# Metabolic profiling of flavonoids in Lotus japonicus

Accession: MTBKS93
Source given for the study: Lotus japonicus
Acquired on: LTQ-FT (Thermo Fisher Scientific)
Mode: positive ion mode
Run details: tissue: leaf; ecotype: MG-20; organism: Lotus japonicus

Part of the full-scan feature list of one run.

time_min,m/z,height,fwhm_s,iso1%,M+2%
45.45,379.0381,3.9e4,3,-,-
45.45,1185.6977,3.4e4,4,-,-
45.47,249.2058,3.9e4,5,-,-
45.47,540.9466,1.7e4,8,-,-
45.49,271.1878,2.9e4,10,-,-
45.49,1233.0036,2.1e4,4,-,-
45.53,1141.6475,2.1e4,2,47,-
45.53,378.0350,6.6e4,17,-,-
45.53,249.2059,3.7e4,8,22,-
45.54,1185.8163,5.5e4,4,-,-
45.54,1232.8492,4.3e4,4,-,-
45.54,816.9675,2.0e4,2,-,-
45.56,810.3917,7.2e4,3,-,-
45.56,1185.6602,2.6e4,3,-,-
45.56,235.1804,1.6e4,8,-,-
45.58,1185.7372,2.5e4,6,-,-
45.59,377.0421,5.7e4,3,-,-
45.59,552.3534,1.9e4,3,-,-
45.60,376.0380,6.7e4,34,-,-
45.60,266.2324,3.2e4,11,-,-
45.60,1100.9710,1.7e4,6,-,-
45.61,1284.1715,5.6e4,5,-,-
45.61,550.8486,2.0e4,65,-,-
45.61,1233.0443,1.9e4,5,-,-
45.63,304.6406,1.4e4,7,-,-
45.64,1340.0460,8.7e4,4,-,-
45.64,271.1878,2.7e4,8,-,-
45.64,1273.5809,1.7e4,14,-,-
45.64,405.2077,1.4e4,37,-,-
45.66,1252.6030,5.7e4,18,-,-
45.66,957.5045,2.1e4,19,-,-
45.66,1102.6583,1.8e4,6,-,-
45.67,551.8536,2.4e4,17,-,-
45.68,380.0327,8.2e4,3,-,-
45.68,1141.7716,4.4e4,3,-,-
45.69,1251.5996,8.2e4,16,-,-
45.69,1253.6053,2.2e4,15,-,-
45.70,1185.5462,3.9e4,3,-,-
45.71,496.2388,2.0e4,11,-,-
45.71,1141.7112,8.2e4,2,-,-
45.71,1187.4699,3.4e4,2,-,-
45.74,304.6404,1.3e4,6,35,-
45.75,1103.6560,2.0e4,3,-,-
45.75,1232.8081,2.8e4,3,-,-
45.75,1141.8953,1.6e4,5,-,-
45.76,1340.0550,3.5e4,4,-,-
45.77,249.2059,3.5e4,8,16,-
45.77,1232.8887,3.3e4,5,-,-
45.77,405.2073,1.3e4,5,-,-
45.78,1141.7766,4.0e4,4,-,-
45.78,271.1878,3.0e4,7,-,-
45.78,1340.9199,2.3e4,3,-,-
45.79,1284.4630,9.2e4,2,-,-
45.79,377.0411,5.3e4,3,-,-
45.79,1141.7037,4.5e4,4,-,-
45.81,1141.5173,9.0e4,4,-,-
45.81,1467.3720,5.9e4,3,-,-
45.82,1141.6674,2.9e4,6,-,-
45.82,1284.3380,4.6e4,5,-,-
45.82,1103.6608,2.7e4,2,-,-
45.82,1063.1786,2.4e4,5,-,-
45.82,559.3494,1.4e4,3,-,-
45.83,378.0349,6.4e4,6,-,-
45.83,562.3337,2.2e4,57,38,-
45.83,235.1803,1.5e4,6,-,-
45.84,1102.4725,8.7e4,5,-,-
45.84,1284.1829,6.6e4,2,-,-
45.85,304.6406,1.5e4,10,-,-
45.86,1340.2295,6.5e4,3,-,-
45.87,1284.0457,2.3e4,6,-,-
45.88,266.2324,3.5e4,5,-,-
45.89,1141.7104,3.2e4,5,-,-
45.89,1232.8436,2.2e4,3,-,-
45.90,1185.6882,6.0e4,3,-,-
45.91,249.2058,3.4e4,3,-,-
45.92,376.0379,6.7e4,5,-,-
45.92,1142.0080,1.7e4,4,-,-
45.92,405.2077,1.3e4,8,-,-
45.93,810.3949,9.0e4,3,-,-
45.93,1141.7757,7.3e4,5,-,-
45.93,1187.3454,2.5e4,5,-,-
45.94,1232.7240,2.0e4,9,-,-
45.96,1185.7372,3.7e4,6,-,-
45.96,266.2324,3.2e4,4,-,-
45.97,249.2059,3.6e4,4,-,-
45.97,380.0321,2.3e4,33,-,-
45.98,1063.1102,5.2e4,6,-,-
45.99,1101.0422,2.2e4,4,-,-
45.99,1100.8644,2.1e4,7,-,-
46.00,1100.9023,5.9e4,6,-,-
46.00,540.9490,5.8e4,3,-,-
46.00,1233.0436,5.8e4,7,-,-
46.00,814.9651,2.5e4,5,-,-
46.02,1141.7832,5.7e4,5,-,-
46.02,1233.5666,1.5e4,7,-,-
46.02,1102.6587,1.5e4,6,-,-
46.02,235.1803,1.3e4,8,-,-
46.03,378.0350,6.4e4,18,-,-
46.03,1141.7085,3.7e4,7,-,-
46.03,1185.4680,3.5e4,5,-,-
46.03,266.2324,3.3e4,5,-,-
46.03,1101.1488,1.4e4,8,160,-
46.04,1186.0869,1.4e4,4,-,-
46.05,249.2059,4.3e4,8,-,-
46.07,1233.3690,2.2e4,5,-,-
46.07,304.6405,1.3e4,10,46,-
46.07,810.3863,8.8e4,3,-,-
46.07,1185.5069,5.4e4,6,-,-
46.08,1232.9258,3.5e4,6,-,-
46.08,1400.8679,1.8e4,6,-,-
46.09,1232.8385,6.1e4,5,-,-
46.09,379.0395,3.2e4,4,-,-
46.11,1185.8558,2.8e4,3,-,-
46.11,1185.5413,2.6e4,10,-,-
46.11,976.3993,2.6e4,10,41,-
46.11,971.4442,2.3e4,11,47,-
46.14,1141.8188,2.1e4,4,-,-
46.14,1232.7241,1.4e4,7,-,-
46.15,1140.6011,2.0e4,5,-,-
46.16,1284.5081,2.6e4,10,-,-
46.18,1185.9310,2.4e4,3,-,-
46.18,405.2086,1.3e4,4,-,-
46.18,1185.4942,8.2e4,5,-,-
46.18,1187.3127,3.7e4,4,-,-
46.18,1401.0078,2.6e4,4,-,-
46.19,266.2324,3.2e4,15,-,-
46.19,1062.7999,2.1e4,4,-,-
46.20,1141.6322,6.7e4,3,-,-
46.20,610.2736,5.4e4,3,-,-
46.20,1232.8020,3.6e4,4,-,-
46.23,1234.8906,4.2e4,2,-,-
46.24,1185.6221,2.9e4,8,-,-
46.25,551.3432,2.7e4,4,-,-
46.25,376.0380,7.0e4,20,-,-
46.25,271.1878,3.0e4,9,-,-
46.25,1141.8562,2.3e4,4,-,-
46.25,1101.6548,2.2e4,8,-,-
46.25,235.1803,1.6e4,7,-,-
46.26,1185.6542,4.3e4,4,-,-
46.28,1286.1227,3.2e4,4,-,-
46.29,1185.6991,1.8e4,4,-,-
46.29,1340.5303,1.3e4,7,-,-
46.29,1141.8957,3.1e4,4,-,-
46.31,1340.0014,3.4e4,3,-,-
46.31,562.3576,1.8e4,4,-,-
46.33,378.0350,6.4e4,10,-,-
46.33,249.2059,4.6e4,13,-,-
46.34,1141.6810,3.0e4,3,-,-
46.35,266.2324,3.5e4,15,-,-
46.36,1185.5805,5.5e4,3,-,-
46.36,1187.6950,1.3e4,3,-,-
46.36,271.1877,2.7e4,4,-,-
46.37,1141.7109,5.3e4,2,-,-
46.37,1142.6466,2.0e4,4,-,-
46.38,249.2058,3.8e4,3,-,-
46.39,1340.0908,2.4e4,4,-,-
46.40,1141.6509,5.6e4,3,-,-
46.40,1284.3366,3.8e4,5,-,-
46.41,1185.6608,2.5e4,8,-,-
46.41,1340.0062,2.0e4,7,-,-
46.41,304.6407,1.4e4,18,-,-
46.43,271.1879,3.3e4,14,17,-
46.43,235.1804,1.9e4,5,-,-
46.44,1284.6742,1.7e4,6,-,-
46.44,1467.7615,1.6e4,5,-,-
46.45,1185.5881,6.7e4,5,-,-
46.45,1232.9618,6.1e4,5,-,-
46.45,1141.8210,5.6e4,3,-,-
46.45,553.1933,2.5e4,4,-,-
46.45,570.3252,2.0e4,35,-,-
46.46,1284.2525,6.4e4,6,-,-
46.46,1284.5052,1.9e4,4,-,-
46.48,1126.6502,5.5e4,2,-,-
46.48,814.9677,2.8e4,4,-,-
46.49,1233.1633,3.0e4,12,-,-
46.49,1232.8846,2.9e4,7,-,-
46.49,1185.8132,2.6e4,9,-,-
46.49,1185.8517,2.3e4,7,-,-
46.49,1141.8568,2.2e4,8,-,-
46.49,405.2077,1.6e4,16,-,-
46.49,1467.5274,1.4e4,8,-,-
46.50,1340.1311,7.6e4,6,-,-
46.50,818.9202,3.1e4,3,-,-
46.50,376.0380,7.7e4,61,-,-
46.50,1101.6547,2.3e4,10,62,-
46.50,550.8487,2.1e4,18,-,-
46.50,1467.6211,2.0e4,7,-,-
46.50,551.8541,1.6e4,4,-,-
46.52,1185.6201,2.0e4,5,-,-
46.52,1063.0412,1.6e4,6,-,-
46.52,810.8955,1.5e4,6,-,-
46.53,1139.6087,3.6e4,3,-,-
46.54,815.9912,1.6e4,42,-,-
46.54,235.1803,1.4e4,4,-,-
46.54,1185.4299,1.4e4,4,-,-
46.55,1233.0864,3.0e4,4,-,-
46.55,1141.7077,2.9e4,3,-,-
46.55,1339.9220,2.3e4,4,-,-
46.55,304.6403,1.4e4,7,-,-
46.56,1185.4675,8.8e4,2,-,-
46.56,1141.6753,2.8e4,3,-,-
46.57,249.2059,3.7e4,10,-,-
46.57,674.2873,1.4e4,10,-,-
46.58,816.9848,5.3e4,72,-,-
46.58,325.6516,2.4e4,12,32,-
46.58,812.9904,2.2e4,41,-,-
46.58,1109.6606,1.3e4,39,-,-
46.59,610.2680,6.2e4,4,-,-
46.60,378.0350,6.8e4,19,-,-
46.60,673.2842,3.4e4,11,-,-
46.61,1284.4665,2.8e4,6,-,-
46.61,818.9817,2.7e4,97,-,-
46.63,1232.8467,4.4e4,3,-,-
46.63,817.9884,1.6e4,92,-,-
46.65,266.2323,2.8e4,3,-,-
46.65,1185.6602,2.6e4,4,-,-
46.65,1141.7836,3.9e4,3,-,-
46.66,1233.0878,4.8e4,5,-,-
46.68,1101.6547,2.3e4,5,-,-
46.69,611.2867,3.4e4,2,-,-
46.69,1233.1256,4.2e4,3,-,-
46.71,235.1803,1.5e4,5,-,-
46.71,1141.6399,1.3e4,6,-,-
46.72,1141.6710,4.0e4,3,-,-
46.72,1232.8026,3.6e4,8,-,-
46.72,1142.6548,1.6e4,3,-,-
46.72,249.2059,4.0e4,16,-,-
46.74,1185.3925,1.7e4,4,-,-
46.74,304.6403,1.4e4,5,-,-
46.75,540.9493,4.7e4,3,-,-
46.75,266.2324,3.2e4,6,-,-
46.75,1141.7122,2.2e4,6,-,-
46.75,533.0925,1.3e4,15,-,-
46.77,1233.0096,4.2e4,5,-,-
46.77,235.1803,2.0e4,4,-,-
46.77,1185.7755,1.8e4,7,-,-
46.79,378.0349,6.8e4,6,-,-
46.79,271.1878,2.8e4,9,-,-
46.79,609.2682,1.9e4,8,-,-
46.79,304.6403,1.5e4,7,-,-
46.80,1233.0466,2.1e4,7,-,-
46.80,405.2077,1.3e4,27,-,-
46.83,610.2679,4.8e4,4,-,-
46.83,1141.5202,3.1e4,5,-,-
46.83,1286.4667,1.6e4,6,-,-
46.83,1141.9699,1.6e4,5,-,-
46.85,1001.0716,1.5e4,11,-,-
46.86,1340.3525,3.2e4,5,-,-
46.86,235.1802,1.3e4,3,-,-
46.90,1284.0502,1.6e4,4,-,-
46.91,1233.2039,1.7e4,4,-,-
46.92,1233.1158,6.1e4,3,-,-
46.92,1141.8965,2.3e4,2,-,-
46.92,578.3114,1.6e4,5,-,-
46.93,1340.2254,2.4e4,6,-,-
46.93,1128.3906,1.5e4,16,-,-
46.93,379.0383,1.4e4,17,-,-
46.93,559.3618,1.4e4,93,-,-
46.96,249.2058,3.5e4,5,-,-
46.96,304.6400,1.5e4,10,-,-
47.00,1185.3964,6.7e4,3,-,-
47.01,1185.4645,2.6e4,5,-,-
47.01,810.3930,5.4e4,4,-,-
47.01,1141.5996,2.3e4,8,-,-
47.02,266.2325,3.4e4,19,-,-
47.04,1118.6791,1.3e4,5,-,-
47.05,1141.6615,3.4e4,3,-,-
47.05,378.0349,6.1e4,6,-,-
47.05,271.1878,3.3e4,13,-,-
47.07,249.2058,3.9e4,4,-,-
47.07,1141.6333,2.7e4,5,-,-
47.07,304.6406,1.6e4,26,36,-
47.08,551.8542,1.3e4,17,-,-
47.10,1185.6229,3.8e4,3,-,-
47.11,235.1804,1.6e4,6,-,-
47.12,1284.4267,4.2e4,4,-,-
47.13,378.0350,6.4e4,10,-,-
47.15,1185.7371,2.3e4,5,-,-
47.15,551.3319,3.8e4,5,-,-
47.16,405.2076,1.3e4,21,-,-
47.18,271.1878,2.9e4,8,-,-
47.19,1233.0095,5.3e4,4,-,-
47.19,250.2067,4.6e4,2,-,-
47.22,551.3353,4.4e4,5,-,-
47.22,1284.2971,3.5e4,5,-,-
47.23,563.3408,1.6e4,4,-,-
47.24,271.1877,2.9e4,4,-,-
47.25,1126.6464,3.4e4,5,-,-
47.26,266.2324,3.3e4,10,-,-
47.30,540.9494,3.7e4,3,-,-
47.30,551.8541,1.3e4,10,-,-
47.32,266.2323,3.0e4,3,-,-
47.32,1233.0046,1.6e4,7,-,-
47.32,235.1803,1.3e4,4,-,-
47.33,1141.6560,3.8e4,3,-,-
47.33,249.2059,3.5e4,11,-,-
47.37,235.1803,1.7e4,5,-,-
47.37,816.9567,2.4e4,4,-,-
47.38,266.2324,3.5e4,4,-,-
47.38,271.1877,2.7e4,5,-,-
47.39,377.0411,3.7e4,3,-,-
47.40,1284.1743,2.2e4,4,-,-
47.40,1232.9628,1.5e4,4,-,-
47.41,1233.0811,1.8e4,4,-,-
47.45,540.6098,4.2e4,3,-,-
47.45,1232.8856,2.1e4,5,-,-
47.46,376.0379,7.2e4,10,-,-
47.46,378.0350,6.7e4,21,-,-
47.46,249.2059,3.5e4,8,-,-
47.46,1101.6544,2.1e4,6,-,-
47.46,304.6404,1.5e4,7,-,-
47.47,374.5646,1.3e4,58,-,-
47.49,266.2324,3.2e4,4,-,-
47.51,550.8484,1.9e4,41,-,-
47.51,771.4007,1.5e4,12,46,-
47.52,982.5030,3.1e4,8,47,-
47.54,551.8542,1.5e4,6,-,-
47.55,810.3968,7.2e4,3,-,-
47.55,983.0053,2.3e4,14,62,-
47.59,610.2743,6.3e4,5,-,-
47.59,533.0916,1.6e4,10,-,-
47.63,266.2324,3.4e4,13,-,-
47.66,304.6406,1.6e4,13,35,-
47.69,1126.6448,4.7e4,5,-,-
47.69,1403.1413,1.4e4,4,-,-
47.71,378.0348,6.7e4,4,-,-
47.74,974.4627,2.0e4,10,-,-
47.74,405.2077,1.4e4,43,-,-
47.76,376.0379,7.4e4,47,-,-
47.76,304.6406,1.5e4,10,-,-
47.77,249.2059,4.2e4,16,-,-
47.79,378.0349,6.4e4,6,-,-
47.79,978.4147,5.1e4,13,48,13
47.79,973.4589,3.9e4,11,-,-
47.85,249.2058,4.0e4,6,13,-
47.86,1141.6584,1.7e4,10,-,-
47.88,379.0382,1.6e4,7,-,-
47.90,1284.4231,1.4e4,6,-,-
47.91,266.2323,3.2e4,4,-,-
47.91,304.6404,1.6e4,8,-,-
47.94,810.3907,6.8e4,3,-,-
47.96,378.0349,6.8e4,13,-,-
47.98,266.2324,2.9e4,4,-,-
47.98,1102.6590,1.6e4,5,-,-
47.99,1233.1250,1.7e4,8,-,-
48.01,249.2058,3.2e4,5,-,-
48.04,1101.6548,2.1e4,7,-,-
48.05,551.3395,1.6e4,3,-,-
48.05,562.8425,2.0e4,15,-,-
48.05,1233.1698,1.9e4,3,-,-
48.09,271.1877,3.1e4,9,-,-
48.10,378.0349,6.4e4,8,-,-
48.10,1109.6607,3.0e4,4,-,-
48.11,541.2845,3.2e4,6,-,-
48.11,1284.0939,2.3e4,6,-,-
48.12,266.2324,3.8e4,8,-,-
48.12,249.2059,3.6e4,11,18,-
48.14,540.9436,9.3e4,3,-,-
48.16,1140.5933,3.6e4,2,-,-
48.16,235.1804,1.6e4,6,-,-
48.20,562.8428,1.9e4,16,-,-
48.21,266.2323,3.2e4,7,-,-
48.23,304.6406,1.7e4,9,-,-
48.24,810.3948,8.6e4,4,-,-
48.26,249.2058,3.9e4,7,-,-
48.26,1141.7816,1.5e4,4,-,-
48.27,517.1336,3.4e4,12,16,-
48.30,235.1803,1.7e4,8,-,-
48.32,769.3849,1.6e4,10,-,-
48.33,610.2676,5.4e4,4,-,-
48.34,1102.6586,1.5e4,5,-,-
48.34,379.0383,1.4e4,18,-,-
48.35,266.2324,3.2e4,8,-,-
48.37,271.1878,3.3e4,7,16,-
48.38,540.6134,3.9e4,3,-,-
48.39,810.3919,5.1e4,3,-,-
48.40,561.8316,3.3e4,104,-,-
48.40,235.1803,1.6e4,6,-,-
48.41,631.2755,1.4e4,9,-,-
48.43,376.0379,6.5e4,7,-,-
48.43,1232.8463,1.6e4,9,-,-
48.45,249.2059,3.5e4,14,-,-
48.46,235.1803,1.7e4,6,-,-
48.49,405.2075,1.4e4,20,36,-
48.53,610.2747,6.4e4,3,-,-
48.54,562.8426,1.8e4,16,-,-
48.57,271.1878,3.0e4,17,-,-
48.60,550.8482,1.9e4,51,-,-
48.62,378.0350,7.1e4,38,-,-
48.63,304.6406,1.6e4,24,37,-
48.67,562.3336,2.3e4,135,-,-
48.67,578.3099,3.8e4,4,-,-
48.68,374.5645,1.6e4,78,-,-
48.70,249.2058,3.5e4,4,-,-
48.70,377.0413,1.3e4,24,-,-
48.71,266.2324,3.2e4,8,19,-
48.72,818.9092,3.3e4,2,-,-
48.76,550.8480,1.9e4,11,-,-
48.77,271.1877,3.0e4,4,-,-
48.79,376.0379,7.0e4,23,-,-
